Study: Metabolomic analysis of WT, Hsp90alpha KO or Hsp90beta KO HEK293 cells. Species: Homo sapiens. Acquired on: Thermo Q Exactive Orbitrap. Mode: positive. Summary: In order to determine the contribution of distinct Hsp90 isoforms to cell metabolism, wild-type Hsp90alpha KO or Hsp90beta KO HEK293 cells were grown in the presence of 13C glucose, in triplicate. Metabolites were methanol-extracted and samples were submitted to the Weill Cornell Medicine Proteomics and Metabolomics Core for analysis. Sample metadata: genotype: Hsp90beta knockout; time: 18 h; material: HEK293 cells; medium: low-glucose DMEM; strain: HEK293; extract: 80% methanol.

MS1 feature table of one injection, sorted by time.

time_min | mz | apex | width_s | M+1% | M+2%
1.82 | 453.167 | 4.2e4 | 11 | - | -
1.82 | 224.442 | 3.9e4 | 5 | - | -
1.82 | 427.302 | 3.7e4 | 9 | - | -
1.82 | 752.516 | 2.9e4 | 12 | - | -
1.84 | 404.219 | 1.6e5 | 16 | 27 | -
1.84 | 473.264 | 1.3e5 | 16 | 33 | -
1.84 | 703.573 | 1.0e5 | 15 | 47 | -
1.84 | 370.279 | 8.4e4 | 13 | - | -
1.84 | 368.228 | 6.7e4 | 15 | - | -
1.84 | 701.557 | 5.9e4 | 12 | 43 | -
1.84 | 352.232 | 5.5e4 | 12 | - | -
1.84 | 119.085 | 3.3e4 | 9 | - | -
1.84 | 460.268 | 2.6e4 | 6 | - | -
1.86 | 387.192 | 2.8e5 | 15 | 29 | -
1.86 | 437.192 | 2.6e5 | 16 | - | -
1.86 | 387.179 | 2.4e5 | 13 | 24 | -
1.86 | 338.217 | 2.3e5 | 13 | 20 | -
1.86 | 165.091 | 8.1e4 | 15 | - | -
1.86 | 485.357 | 5.7e4 | 16 | - | -
1.86 | 409.174 | 5.3e4 | 11 | - | -
1.86 | 695.424 | 4.6e4 | 14 | - | -
1.86 | 187.096 | 3.5e4 | 14 | - | -
1.86 | 716.638 | 2.9e4 | 18 | - | -
1.86 | 412.253 | 2.7e4 | 10 | - | -
1.88 | 324.201 | 2.0e5 | 12 | 12 | -
1.88 | 716.434 | 1.1e5 | 15 | 73 | -
1.88 | 280.175 | 1.0e5 | 12 | - | -
1.88 | 243.183 | 7.5e4 | 16 | 32 | -
1.88 | 445.232 | 5.4e4 | 15 | - | -
1.88 | 263.148 | 4.9e4 | 12 | - | -
1.88 | 89.059 | 4.3e4 | 12 | - | -
1.88 | 252.159 | 4.1e4 | 17 | - | -
1.88 | 527.659 | 4.1e4 | 12 | - | -
1.88 | 557.011 | 3.6e4 | 6 | 99 | -
1.88 | 84.057 | 3.4e4 | 39 | - | -
1.88 | 400.289 | 3.1e4 | 12 | - | -
1.88 | 410.274 | 3.0e4 | 12 | - | -
1.88 | 365.217 | 3.0e4 | 11 | - | -
1.88 | 381.297 | 2.7e4 | 26 | - | -
1.88 | 396.331 | 2.6e4 | 10 | - | -
1.90 | 284.185 | 2.6e5 | 15 | 21 | -
1.90 | 356.264 | 8.3e4 | 12 | - | -
1.90 | 326.253 | 8.3e4 | 14 | - | -
1.90 | 782.472 | 2.9e4 | 20 | - | -
1.90 | 267.122 | 2.7e4 | 6 | - | -
1.92 | 672.408 | 1.8e5 | 15 | 58 | -
1.92 | 650.394 | 1.7e5 | 19 | 66 | -
1.92 | 316.211 | 1.1e5 | 15 | 19 | -
1.92 | 256.190 | 9.0e4 | 15 | - | -
1.92 | 760.460 | 6.1e4 | 10 | 64 | -
1.92 | 540.831 | 5.7e4 | 24 | - | -
1.92 | 294.191 | 4.1e4 | 11 | - | -
1.92 | 401.261 | 3.0e4 | 19 | - | -
1.92 | 161.092 | 2.8e4 | 24 | - | -
1.92 | 443.272 | 2.6e4 | 14 | - | -
1.94 | 606.369 | 2.1e5 | 20 | 50 | -
1.94 | 628.381 | 1.8e5 | 20 | 73 | -
1.94 | 584.355 | 1.7e5 | 21 | 53 | -
1.94 | 694.421 | 1.4e5 | 15 | 58 | -
1.94 | 562.342 | 1.4e5 | 20 | - | -
1.94 | 312.237 | 1.2e5 | 14 | - | -
1.94 | 342.248 | 8.4e4 | 12 | - | -
1.94 | 738.446 | 7.2e4 | 15 | 83 | -
1.94 | 518.818 | 5.1e4 | 25 | - | -
1.94 | 512.985 | 3.1e4 | 16 | - | -
1.94 | 527.994 | 3.0e4 | 14 | - | -
1.96 | 268.211 | 7.9e4 | 11 | - | -
1.96 | 295.211 | 4.9e4 | 11 | - | -
1.98 | 237.169 | 3.5e5 | 11 | 14 | -
1.98 | 251.185 | 1.1e5 | 15 | - | -
1.98 | 540.329 | 1.1e5 | 24 | - | -
1.98 | 281.195 | 6.7e4 | 14 | - | -
1.98 | 652.410 | 6.2e4 | 16 | - | -
1.98 | 399.245 | 5.4e4 | 17 | - | -
1.98 | 377.232 | 5.1e4 | 11 | - | -
1.98 | 207.159 | 4.1e4 | 15 | - | -
1.98 | 117.066 | 2.9e4 | 56 | - | -
2.00 | 238.143 | 2.4e5 | 14 | - | -
2.00 | 254.196 | 2.2e5 | 10 | 11 | -
2.00 | 518.317 | 8.7e4 | 21 | - | -
2.00 | 421.258 | 5.4e4 | 15 | - | -
2.00 | 191.164 | 4.0e4 | 20 | - | -
2.00 | 328.232 | 3.1e4 | 11 | - | -
2.00 | 696.436 | 3.1e4 | 13 | - | -
2.00 | 379.248 | 2.9e4 | 15 | - | -
2.00 | 88.445 | 2.7e4 | 13 | - | -
2.03 | 193.143 | 2.0e5 | 13 | 9 | -
2.03 | 608.384 | 7.6e4 | 15 | - | -
2.03 | 284.206 | 6.5e4 | 11 | - | -
2.03 | 692.405 | 4.9e4 | 16 | - | -
2.05 | 223.154 | 1.6e5 | 10 | - | -
2.05 | 562.844 | 8.3e4 | 21 | 38 | -
2.05 | 210.170 | 7.5e4 | 13 | - | -
2.05 | 474.290 | 3.3e4 | 25 | 49 | -
2.05 | 225.196 | 2.7e4 | 23 | - | -
2.07 | 240.180 | 1.4e5 | 10 | - | -
2.07 | 736.430 | 3.7e4 | 13 | - | -
2.09 | 648.379 | 6.2e4 | 16 | 35 | -
2.09 | 434.338 | 5.7e4 | 26 | - | -
2.09 | 480.344 | 4.5e4 | 26 | 37 | -
2.11 | 179.128 | 2.8e5 | 10 | 10 | -
2.11 | 196.154 | 1.4e5 | 10 | - | -
2.11 | 476.306 | 1.2e5 | 14 | 25 | -
2.11 | 520.332 | 1.1e5 | 14 | 29 | -
2.11 | 564.358 | 8.7e4 | 16 | 28 | -
2.11 | 496.303 | 5.8e4 | 23 | 48 | -
2.11 | 186.112 | 4.0e4 | 67 | - | -
2.13 | 432.279 | 1.1e5 | 13 | 23 | -
2.13 | 560.327 | 7.2e4 | 15 | 30 | -
2.13 | 604.353 | 6.6e4 | 15 | 34 | -
2.13 | 516.301 | 6.4e4 | 14 | 22 | -
2.15 | 246.152 | 3.2e4 | 12 | - | -
2.17 | 388.253 | 1.1e5 | 12 | - | -
2.17 | 152.107 | 9.3e4 | 13 | - | -
2.17 | 472.275 | 4.5e4 | 16 | - | -
2.20 | 230.248 | 8.8e4 | 20 | 17 | -
2.20 | 496.339 | 7.8e4 | 26 | - | -
2.20 | 456.279 | 3.7e4 | 16 | 46 | -
2.22 | 308.206 | 1.0e5 | 13 | 14 | -
2.22 | 198.127 | 2.6e4 | 22 | - | -
2.24 | 344.227 | 9.9e4 | 14 | - | -
2.24 | 128.107 | 8.9e4 | 32 | - | -
2.24 | 291.180 | 3.0e4 | 14 | - | -
2.26 | 412.253 | 1.5e5 | 14 | 19 | -
2.28 | 232.136 | 2.6e4 | 13 | - | -
2.30 | 300.201 | 1.2e5 | 15 | 13 | -
2.30 | 283.175 | 4.0e4 | 13 | - | -
2.33 | 338.217 | 1.3e5 | 16 | 19 | -
2.35 | 368.227 | 3.5e5 | 16 | 17 | 3
2.37 | 398.238 | 3.2e4 | 16 | - | -
2.39 | 329.159 | 3.0e4 | 56 | - | -
2.41 | 121.974 | 4.4e4 | 203 | - | -
2.44 | 239.148 | 1.2e5 | 20 | - | -
2.44 | 307.174 | 7.0e4 | 16 | - | -
2.46 | 256.175 | 1.0e5 | 17 | - | -
2.48 | 192.159 | 1.5e5 | 24 | - | -
2.50 | 272.131 | 4.8e4 | 19 | 25 | -
2.53 | 354.212 | 1.1e5 | 17 | - | -
2.59 | 144.048 | 1.4e5 | 27 | - | -
2.64 | 195.122 | 1.1e5 | 25 | - | -
2.64 | 155.118 | 7.8e4 | 31 | - | -
2.64 | 265.111 | 3.1e4 | 29 | - | -
2.66 | 310.185 | 2.7e5 | 17 | 14 | -
2.66 | 227.175 | 1.6e5 | 16 | 16 | -
2.66 | 280.175 | 7.5e4 | 19 | - | -
2.66 | 293.159 | 4.1e4 | 20 | - | -
2.68 | 204.105 | 6.1e4 | 17 | 15 | -
2.70 | 100.039 | 7.5e4 | 216 | - | -
2.73 | 160.075 | 1.9e5 | 21 | 11 | -
2.73 | 114.095 | 3.9e4 | 27 | - | -
2.77 | 96.922 | 3.3e4 | 198 | - | -
2.79 | 198.052 | 6.3e4 | 19 | - | -
2.79 | 235.097 | 3.4e4 | 24 | - | -
2.81 | 198.862 | 4.1e4 | 170 | - | -
2.84 | 249.133 | 1.8e5 | 9 | 12 | -
2.84 | 135.101 | 3.2e4 | 13 | - | -
2.84 | 117.091 | 2.8e4 | 12 | - | -
2.86 | 266.159 | 2.0e5 | 9 | 11 | -
2.86 | 271.115 | 5.6e4 | 9 | - | -
2.88 | 168.123 | 8.3e4 | 15 | - | -
2.90 | 151.096 | 1.9e5 | 17 | 6 | -
2.90 | 190.089 | 6.7e4 | 7 | - | -
2.90 | 244.190 | 6.5e4 | 8 | - | -
2.90 | 245.186 | 5.1e4 | 8 | - | -
2.90 | 226.180 | 4.2e4 | 7 | - | -
2.90 | 173.080 | 3.1e4 | 46 | - | -
3.15 | 303.113 | 3.2e5 | 46 | 16 | -
3.21 | 202.180 | 2.4e5 | 58 | 13 | -
3.24 | 301.106 | 1.0e5 | 44 | - | -
3.26 | 302.110 | 5.5e4 | 41 | - | -
3.33 | 167.092 | 1.8e5 | 5 | - | -
3.33 | 216.060 | 3.7e4 | 54 | - | -
3.35 | 175.034 | 1.5e5 | 44 | 9 | -
3.44 | 223.884 | 4.0e4 | 167 | - | -
3.50 | 260.185 | 5.2e4 | 54 | - | -
3.52 | 176.074 | 2.8e4 | 50 | - | -
3.57 | 86.024 | 4.5e4 | 222 | - | -
3.61 | 165.925 | 6.3e4 | 188 | - | -
3.64 | 302.196 | 1.4e5 | 47 | 18 | -
3.66 | 263.096 | 7.1e4 | 37 | - | -
3.68 | 148.993 | 7.6e4 | 208 | - | -
3.70 | 126.066 | 8.7e4 | 36 | - | -
3.77 | 170.072 | 6.3e4 | 17 | - | -
3.85 | 124.076 | 6.4e4 | 24 | - | -
3.85 | 192.063 | 5.2e4 | 17 | - | -
3.88 | 171.078 | 5.3e4 | 9 | - | -
3.88 | 193.097 | 2.8e4 | 20 | - | -
3.90 | 170.089 | 9.4e4 | 18 | - | -
3.90 | 170.075 | 7.9e4 | 16 | - | -
3.90 | 135.063 | 4.2e4 | 18 | - | -
3.92 | 151.061 | 5.8e4 | 20 | 19 | -
3.98 | 196.865 | 4.6e4 | 168 | - | -
3.98 | 138.906 | 3.5e4 | 173 | - | -
4.03 | 188.128 | 3.6e4 | 65 | - | -
4.12 | 140.903 | 2.6e4 | 170 | - | -
4.16 | 248.175 | 6.1e4 | 40 | - | -
4.16 | 246.180 | 4.1e4 | 26 | - | -
4.18 | 161.018 | 3.6e4 | 17 | - | -
4.18 | 246.159 | 3.1e4 | 26 | - | -
4.20 | 150.055 | 1.6e5 | 20 | 10 | -
4.20 | 246.183 | 4.7e4 | 36 | - | -
4.27 | 283.122 | 1.6e5 | 40 | - | -
4.27 | 192.069 | 2.8e4 | 32 | - | -
4.29 | 268.152 | 6.0e4 | 34 | - | -
4.31 | 79.029 | 2.3e5 | 108 | - | -
4.31 | 162.058 | 3.2e4 | 31 | - | -
4.34 | 206.117 | 4.3e4 | 32 | - | -
4.34 | 187.096 | 2.8e4 | 42 | - | -
4.42 | 283.103 | 5.6e4 | 23 | - | -
4.42 | 305.085 | 4.8e4 | 23 | - | -
4.45 | 137.046 | 1.8e5 | 25 | 6 | -
4.45 | 77.070 | 2.6e4 | 27 | - | -
4.51 | 244.154 | 4.8e4 | 37 | - | -
4.51 | 180.102 | 4.1e4 | 40 | - | -
4.60 | 240.101 | 1.3e5 | 32 | - | -
4.60 | 214.942 | 5.2e4 | 175 | - | -
4.60 | 216.939 | 3.5e4 | 175 | - | -
4.69 | 198.010 | 7.2e4 | 228 | - | -
4.69 | 231.874 | 2.6e4 | 82 | - | -
4.73 | 150.112 | 1.2e5 | 8 | - | -
4.73 | 123.092 | 9.9e4 | 11 | - | -
4.73 | 111.092 | 3.2e4 | 70 | - | -
4.84 | 232.144 | 6.5e4 | 28 | - | -
4.89 | 236.167 | 1.1e5 | 25 | - | -
4.91 | 251.077 | 5.5e4 | 22 | - | -
4.91 | 233.151 | 4.2e4 | 25 | - | -
4.91 | 173.081 | 3.9e4 | 26 | - | -
4.95 | 254.136 | 1.1e5 | 25 | - | -
4.95 | 232.166 | 9.0e4 | 25 | - | -
4.95 | 293.991 | 4.8e4 | 20 | - | -
4.95 | 321.010 | 3.9e4 | 24 | - | -
4.95 | 85.028 | 3.1e4 | 28 | - | -
4.97 | 174.112 | 3.2e4 | 37 | - | -
4.97 | 312.068 | 2.7e4 | 20 | - | -
5.00 | 236.032 | 2.1e5 | 21 | 8 | 8
5.02 | 174.055 | 5.7e4 | 20 | - | -
5.02 | 257.113 | 4.1e4 | 21 | - | -
5.02 | 232.138 | 3.0e4 | 22 | - | -
5.15 | 105.042 | 2.7e5 | 99 | - | -
5.15 | 225.029 | 7.0e4 | 111 | - | -
5.17 | 229.154 | 1.1e5 | 49 | 15 | -
5.31 | 107.967 | 1.1e5 | 204 | - | -
5.33 | 115.086 | 1.0e5 | 38 | - | -
5.39 | 200.996 | 3.0e4 | 64 | - | -
5.42 | 115.063 | 1.5e5 | 14 | - | -
5.42 | 253.060 | 5.5e4 | 17 | - | -
5.42 | 194.006 | 4.5e4 | 14 | - | -
5.44 | 86.071 | 3.5e4 | 16 | - | -
5.44 | 221.025 | 3.4e4 | 14 | - | -
5.46 | 249.107 | 1.7e5 | 13 | 8 | -
5.46 | 152.022 | 1.5e5 | 17 | - | -
5.46 | 172.119 | 1.4e5 | 17 | - | -
5.46 | 271.092 | 1.1e5 | 17 | 13 | -
5.46 | 293.074 | 4.9e4 | 18 | - | -
5.46 | 158.030 | 4.3e4 | 17 | - | -
5.46 | 148.042 | 4.3e4 | 17 | - | -
5.48 | 177.074 | 1.7e5 | 17 | - | -
5.52 | 132.102 | 3.1e5 | 20 | - | -
5.52 | 166.072 | 1.2e5 | 21 | - | -
5.52 | 192.102 | 3.0e4 | 35 | - | -
5.52 | 205.064 | 2.8e4 | 12 | - | -
5.54 | 85.028 | 8.8e4 | 6 | - | -
5.54 | 302.973 | 2.8e4 | 11 | - | -
5.57 | 197.128 | 4.7e4 | 14 | - | -
5.57 | 162.112 | 2.9e4 | 17 | - | -
5.59 | 83.415 | 2.6e4 | 8 | - | -
5.61 | 85.028 | 1.6e5 | 4 | - | -
5.61 | 197.960 | 4.3e4 | 23 | - | -
5.61 | 83.058 | 2.7e4 | 11 | - | -
5.63 | 267.108 | 2.9e5 | 18 | 12 | -
5.63 | 289.090 | 2.9e4 | 14 | - | -
5.65 | 292.035 | 4.5e4 | 25 | - | -
5.65 | 127.648 | 4.3e4 | 13 | - | -
5.65 | 304.007 | 3.9e4 | 53 | - | -
5.65 | 127.203 | 3.2e4 | 10 | - | -
5.67 | 218.117 | 8.6e4 | 16 | - | -
5.67 | 228.232 | 4.4e4 | 29 | - | -
5.69 | 435.269 | 1.3e5 | 11 | 13 | -
5.69 | 238.986 | 6.1e4 | 100 | - | -
5.69 | 144.927 | 5.8e4 | 75 | - | -
5.69 | 220.970 | 4.9e4 | 51 | - | -
5.69 | 100.112 | 4.9e4 | 8 | - | -
5.69 | 217.107 | 2.9e4 | 74 | - | -
5.69 | 186.995 | 2.7e4 | 18 | - | -
5.71 | 159.065 | 2.6e5 | 18 | - | -
5.71 | 85.028 | 2.4e5 | 13 | - | -
5.71 | 244.931 | 3.2e4 | 15 | - | -
5.71 | 221.020 | 3.0e4 | 15 | - | -
5.73 | 181.047 | 6.8e4 | 18 | - | -
5.73 | 127.650 | 5.4e4 | 20 | - | -
5.73 | 357.133 | 3.8e4 | 11 | - | -
5.73 | 263.031 | 3.1e4 | 20 | - | -
5.75 | 82.048 | 7.7e4 | 141 | - | -
5.75 | 256.094 | 5.9e4 | 19 | - | -
5.75 | 179.994 | 5.3e4 | 82 | - | -
5.75 | 216.171 | 3.6e4 | 18 | - | -
5.75 | 570.652 | 3.1e4 | 10 | - | -
5.78 | 223.009 | 3.5e4 | 96 | - | -
5.78 | 204.994 | 3.3e4 | 45 | - | -
5.78 | 138.906 | 2.7e4 | 16 | - | -
5.80 | 218.121 | 1.5e5 | 20 | - | -
5.80 | 218.159 | 9.2e4 | 16 | - | -
5.80 | 127.205 | 3.0e4 | 11 | - | -
5.80 | 167.100 | 3.0e4 | 6 | - | -
5.80 | 218.089 | 2.7e4 | 11 | - | -
5.80 | 222.073 | 2.7e4 | 16 | - | -
5.82 | 105.042 | 3.2e5 | 24 | - | -
5.82 | 127.206 | 3.3e4 | 10 | - | -
5.82 | 218.102 | 3.1e4 | 16 | - | -
5.82 | 212.043 | 2.8e4 | 76 | - | -
5.84 | 146.117 | 7.3e4 | 22 | - | -
5.84 | 213.005 | 3.7e4 | 13 | - | -
5.84 | 218.225 | 3.4e4 | 11 | - | -
5.86 | 189.123 | 7.4e4 | 22 | - | -
5.86 | 191.022 | 5.6e4 | 17 | - | -
5.86 | 127.652 | 4.3e4 | 10 | - | -
5.86 | 229.987 | 3.0e4 | 14 | - | -
5.86 | 329.029 | 2.6e4 | 15 | - | -
5.88 | 79.029 | 2.0e5 | 229 | - | -
5.88 | 232.049 | 1.4e5 | 15 | - | -
5.88 | 285.082 | 4.4e4 | 15 | - | -
5.90 | 189.073 | 1.1e5 | 17 | - | -
5.90 | 175.045 | 9.3e4 | 17 | 15 | 18
5.90 | 216.072 | 8.0e4 | 14 | - | -
5.90 | 327.032 | 7.9e4 | 15 | - | -
5.90 | 386.086 | 6.3e4 | 17 | - | -
5.90 | 291.056 | 5.2e4 | 15 | - | -
5.90 | 269.074 | 4.1e4 | 17 | - | -
5.90 | 86.024 | 3.2e4 | 41 | - | -
5.90 | 127.050 | 3.1e4 | 55 | - | -
5.90 | 349.014 | 2.9e4 | 15 | - | -
5.90 | 248.981 | 2.8e4 | 15 | - | -
5.92 | 241.154 | 8.4e4 | 27 | - | -
5.94 | 329.083 | 4.7e4 | 14 | - | -
5.94 | 197.027 | 3.4e4 | 18 | - | -
5.97 | 345.060 | 2.8e4 | 8 | - | -
5.99 | 184.108 | 2.6e4 | 30 | - | -
6.03 | 127.123 | 3.3e4 | 35 | - | -
6.07 | 139.098 | 1.4e5 | 17 | - | -
6.10 | 200.176 | 1.0e5 | 17 | 16 | -
6.10 | 271.074 | 3.1e4 | 17 | - | -
6.12 | 200.034 | 2.5e5 | 16 | 12 | -
6.12 | 184.057 | 1.4e5 | 18 | 10 | 17
6.12 | 217.016 | 5.0e4 | 17 | - | -
6.14 | 241.060 | 1.9e5 | 14 | 9 | -
6.14 | 225.083 | 1.0e5 | 17 | - | -
6.14 | 203.062 | 7.6e4 | 10 | - | -
6.14 | 164.930 | 5.1e4 | 129 | - | -
6.14 | 236.022 | 4.8e4 | 10 | - | -
6.14 | 220.044 | 4.2e4 | 10 | - | -
6.14 | 219.040 | 4.0e4 | 9 | - | -
6.14 | 244.089 | 4.0e4 | 10 | - | -
6.14 | 244.035 | 3.3e4 | 13 | - | -
6.14 | 260.066 | 3.2e4 | 9 | - | -
6.14 | 257.992 | 3.0e4 | 13 | - | -
6.14 | 181.039 | 2.7e4 | 14 | - | -
6.14 | 233.948 | 2.6e4 | 16 | - | -
6.16 | 247.004 | 1.2e5 | 53 | 12 | -
6.16 | 180.102 | 1.1e5 | 16 | - | -
6.16 | 225.033 | 7.0e4 | 14 | - | -
6.16 | 241.010 | 4.5e4 | 17 | - | -
6.18 | 238.936 | 4.8e4 | 50 | - | -
6.20 | 146.019 | 5.1e4 | 61 | - | -
6.23 | 222.005 | 3.4e5 | 59 | - | -
6.23 | 180.978 | 4.0e4 | 29 | - | -
6.23 | 165.925 | 3.0e4 | 30 | - | -
6.25 | 262.981 | 1.2e5 | 49 | - | -
6.25 | 470.213 | 9.2e4 | 16 | 23 | -
6.25 | 168.946 | 3.2e4 | 35 | - | -
6.25 | 492.195 | 3.0e4 | 17 | - | -
6.29 | 206.027 | 1.1e5 | 78 | - | -
6.29 | 228.097 | 6.5e4 | 19 | - | -
6.29 | 100.039 | 4.4e4 | 44 | - | -
6.31 | 112.050 | 1.5e5 | 23 | - | -
6.34 | 368.039 | 5.4e4 | 10 | - | -
6.34 | 200.128 | 5.0e4 | 37 | - | -
6.34 | 343.994 | 2.6e4 | 9 | - | -
6.36 | 144.102 | 3.4e5 | 15 | 6 | -
6.36 | 292.053 | 4.8e4 | 16 | - | -
6.38 | 189.123 | 1.1e5 | 16 | - | -
6.38 | 250.079 | 6.5e4 | 14 | - | -
6.38 | 238.012 | 6.4e4 | 13 | - | -
6.38 | 208.001 | 5.9e4 | 15 | - | -
6.38 | 352.061 | 4.9e4 | 11 | - | -
6.38 | 250.042 | 4.2e4 | 13 | - | -
6.38 | 457.119 | 3.0e4 | 13 | - | -
6.38 | 303.018 | 2.8e4 | 10 | - | -
6.38 | 326.028 | 2.7e4 | 8 | - | -
6.40 | 327.062 | 1.0e5 | 18 | 24 | -
6.40 | 311.085 | 9.3e4 | 18 | 24 | -
6.40 | 146.980 | 8.0e4 | 111 | - | -
6.40 | 103.054 | 6.7e4 | 5 | - | -
6.40 | 292.109 | 5.9e4 | 11 | - | -
6.40 | 473.095 | 5.2e4 | 15 | - | -
6.40 | 270.058 | 5.0e4 | 20 | - | -
6.40 | 256.096 | 4.0e4 | 14 | - | -
6.40 | 189.073 | 3.4e4 | 14 | - | -
6.42 | 286.036 | 1.1e5 | 20 | - | -
6.42 | 241.022 | 8.5e4 | 13 | - | -
6.42 | 245.059 | 5.4e4 | 16 | - | -
